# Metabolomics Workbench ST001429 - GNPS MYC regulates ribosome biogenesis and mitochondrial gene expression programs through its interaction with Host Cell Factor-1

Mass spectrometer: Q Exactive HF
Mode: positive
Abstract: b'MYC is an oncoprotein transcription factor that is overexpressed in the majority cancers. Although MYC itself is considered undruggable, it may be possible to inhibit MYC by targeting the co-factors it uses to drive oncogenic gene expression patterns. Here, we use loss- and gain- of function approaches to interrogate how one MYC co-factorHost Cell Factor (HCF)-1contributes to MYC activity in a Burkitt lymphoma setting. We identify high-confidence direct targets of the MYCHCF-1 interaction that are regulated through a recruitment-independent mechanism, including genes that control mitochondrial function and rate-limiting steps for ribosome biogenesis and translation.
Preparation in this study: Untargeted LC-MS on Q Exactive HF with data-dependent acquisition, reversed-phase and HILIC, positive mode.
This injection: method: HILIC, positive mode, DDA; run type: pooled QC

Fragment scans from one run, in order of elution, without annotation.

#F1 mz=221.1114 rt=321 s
147.0554 23
147.0886 100
148.0729 4
175.0849 4
221.1109 25

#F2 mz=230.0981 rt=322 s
58.0653 8
97.0118 15
115.9641 6
116.0712 9
117.0741 9
124.0869 11
148.0868 16
185.0771 13
189.1141 6
213.0713 22
230.0997 100

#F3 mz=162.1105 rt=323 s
131.0716 2
132.0777 5
133.0845 2
134.0934 21
135.0996 34
144.0777 2
145.0841 2
162.1106 100

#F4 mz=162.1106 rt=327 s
131.0715 1
132.0774 4
133.0841 2
134.0934 24
135.0997 32
144.0780 2
145.0840 2
162.1106 100

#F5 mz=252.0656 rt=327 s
80.9352 20
136.0615 36
146.9961 39
165.0071 76
170.0129 40
188.0227 100

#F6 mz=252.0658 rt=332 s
70.9454 25
92.9167 27
146.9966 41
165.0071 63
188.0231 100
205.1838 36

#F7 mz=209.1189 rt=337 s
84.9595 4
143.0994 3
147.0663 11
148.0704 42
148.1036 6
163.1157 6
191.0899 5
192.0936 100

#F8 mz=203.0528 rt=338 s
85.8957 3
94.9735 3
125.0711 12
135.0027 10
185.0920 4
203.0528 100

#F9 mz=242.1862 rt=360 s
132.8710 4
172.1331 16
180.1384 12
198.1495 34
242.1863 100

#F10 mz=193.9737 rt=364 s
58.0655 30
108.9607 14
117.9599 12
120.1495 13
130.0241 13
135.0441 100
185.7802 12

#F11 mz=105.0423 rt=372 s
58.0655 4
59.0687 6
60.0810 73
61.0844 100

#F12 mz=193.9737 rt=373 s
58.0654 47
98.0785 10
105.0369 15
110.9122 12
135.0442 100
152.1081 10
152.9476 12

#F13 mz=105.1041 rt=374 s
58.0655 5
59.0688 8
60.0811 71
61.0844 100

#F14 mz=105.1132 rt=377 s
58.0655 1
59.0686 1
60.0811 10
61.0844 15
105.1104 100

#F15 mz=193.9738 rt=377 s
58.0655 35
60.9791 10
114.9980 11
135.0443 100

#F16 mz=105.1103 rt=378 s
58.0655 1
59.0688 1
60.0811 11
61.0844 15
105.1105 100

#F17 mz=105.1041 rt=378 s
58.0655 4
59.0688 7
60.0811 70
61.0844 100

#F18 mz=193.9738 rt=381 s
58.0653 37
135.0440 100
191.1977 10

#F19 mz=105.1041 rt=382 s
58.0655 5
59.0689 6
60.0811 70
61.0844 100

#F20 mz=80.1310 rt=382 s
60.0749 9
61.0922 33
62.0890 100

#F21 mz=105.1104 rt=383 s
58.0654 1
59.0688 1
60.0811 11
61.0844 14
105.1104 100

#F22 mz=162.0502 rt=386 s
84.0445 100
102.0554 27
109.9595 6
144.0658 55
162.0511 49

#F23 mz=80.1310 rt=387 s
58.0703 8
60.0749 10
61.0922 35
62.0890 100

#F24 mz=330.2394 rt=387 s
178.1612 6
182.0935 7
200.1046 27
218.1158 10
289.2124 27
307.2236 100
330.2372 8

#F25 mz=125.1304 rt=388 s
56.9605 4
61.0919 10
71.0025 4
84.0446 41
84.9597 100
101.9843 4
102.9706 7

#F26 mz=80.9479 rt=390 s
54.0341 12
61.0921 34
62.0889 100
63.0921 21
80.9480 24

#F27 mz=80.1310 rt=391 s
58.0702 6
60.0749 8
61.0922 40
62.0890 100

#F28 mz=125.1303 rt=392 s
61.0922 14
84.0445 65
84.9597 100
90.8956 5
102.9705 6
125.1305 8

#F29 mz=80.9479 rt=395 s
54.0341 18
60.0750 11
61.0921 19
62.0889 100
63.0922 23
80.9478 72

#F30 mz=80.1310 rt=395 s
58.0702 8
60.0748 7
61.0922 39
62.0890 100

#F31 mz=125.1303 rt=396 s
56.0527 6
61.0921 19
84.0446 77
84.9597 100

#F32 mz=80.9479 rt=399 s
54.0343 14
60.0750 21
61.0923 27
62.0890 100
63.0923 29
71.0057 12
80.9480 82

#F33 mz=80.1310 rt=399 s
58.0702 8
60.0750 8
61.0921 39
62.0890 100

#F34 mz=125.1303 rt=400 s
61.0919 12
84.0444 73
84.9597 100
102.9706 9
125.1303 5

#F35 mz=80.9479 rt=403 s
54.0341 14
61.0921 23
62.0890 66
80.9479 100

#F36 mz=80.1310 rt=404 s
58.0701 7
60.0749 10
61.0922 43
62.0889 100

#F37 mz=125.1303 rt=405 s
61.0922 4
84.0444 59
84.9597 100
102.9703 7

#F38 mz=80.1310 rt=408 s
61.0921 40
62.0890 100
62.0927 16

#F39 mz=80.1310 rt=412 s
58.0703 13
61.0923 35
62.0890 100

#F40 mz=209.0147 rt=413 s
80.9480 3
82.0526 11
84.9593 3
109.0762 18
110.0841 22
209.0148 100
